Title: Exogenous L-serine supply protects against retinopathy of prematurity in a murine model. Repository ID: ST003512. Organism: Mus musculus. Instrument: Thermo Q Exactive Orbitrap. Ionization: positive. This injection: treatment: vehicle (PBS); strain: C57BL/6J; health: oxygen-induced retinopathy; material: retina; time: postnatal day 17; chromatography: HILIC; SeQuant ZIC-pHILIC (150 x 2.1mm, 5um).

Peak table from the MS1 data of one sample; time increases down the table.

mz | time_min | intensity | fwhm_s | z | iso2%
349.0734 | 16.45 | 3.9e4 | 50 | - | -
235.0600 | 16.45 | 3.5e4 | 51 | - | -
220.9247 | 16.45 | 3.2e4 | 50 | - | -
142.9478 | 16.45 | 2.8e4 | 50 | - | -
160.1803 | 16.48 | 2.8e4 | 51 | - | -
316.9777 | 16.50 | 2.7e4 | 50 | - | -
263.0817 | 16.52 | 4.7e4 | 47 | - | -
177.0865 | 16.52 | 4.5e4 | 16 | - | -
144.9498 | 16.55 | 2.3e4 | 16 | - | -
131.1177 | 16.62 | 1.2e5 | 18 | 1 | -
174.9720 | 16.64 | 4.7e4 | 186 | - | -
105.9536 | 16.64 | 3.3e4 | 162 | - | -
262.0496 | 16.67 | 2.0e5 | 22 | - | -
103.9554 | 16.67 | 8.5e4 | 37 | - | -
340.0268 | 16.67 | 2.8e4 | 21 | - | -
367.1335 | 16.67 | 2.7e4 | 18 | - | -
145.0138 | 16.67 | 2.5e4 | 11 | - | -
146.0266 | 16.67 | 2.2e4 | 25 | - | -
278.8611 | 16.74 | 5.3e4 | 23 | - | -
259.9361 | 16.74 | 4.3e4 | 18 | - | -
144.9503 | 16.74 | 2.5e4 | 13 | - | -
514.8571 | 16.76 | 8.8e4 | 13 | - | -
274.9583 | 16.76 | 8.5e4 | 16 | - | -
335.9088 | 16.76 | 8.2e4 | 19 | - | -
319.8786 | 16.76 | 6.0e4 | 23 | - | -
519.8124 | 16.76 | 5.2e4 | 15 | - | -
497.8304 | 16.76 | 5.0e4 | 13 | - | -
279.9137 | 16.76 | 3.0e4 | 23 | - | -
524.7679 | 16.76 | 2.5e4 | 19 | - | -
360.9050 | 16.78 | 7.4e4 | 23 | - | -
502.7860 | 16.78 | 2.2e4 | 18 | - | -
284.8691 | 16.83 | 1.4e5 | 36 | - | -
340.8643 | 16.83 | 4.6e4 | 29 | - | -
300.8430 | 16.85 | 3.3e4 | 40 | - | -
341.8605 | 16.85 | 3.3e4 | 28 | - | -
147.0760 | 16.87 | 1.4e5 | 5 | - | -
87.0445 | 16.87 | 9.2e4 | 5 | - | -
148.0600 | 16.87 | 5.7e4 | 30 | - | -
126.0218 | 16.87 | 4.5e4 | 5 | - | -
258.1092 | 16.87 | 2.4e4 | 8 | - | -
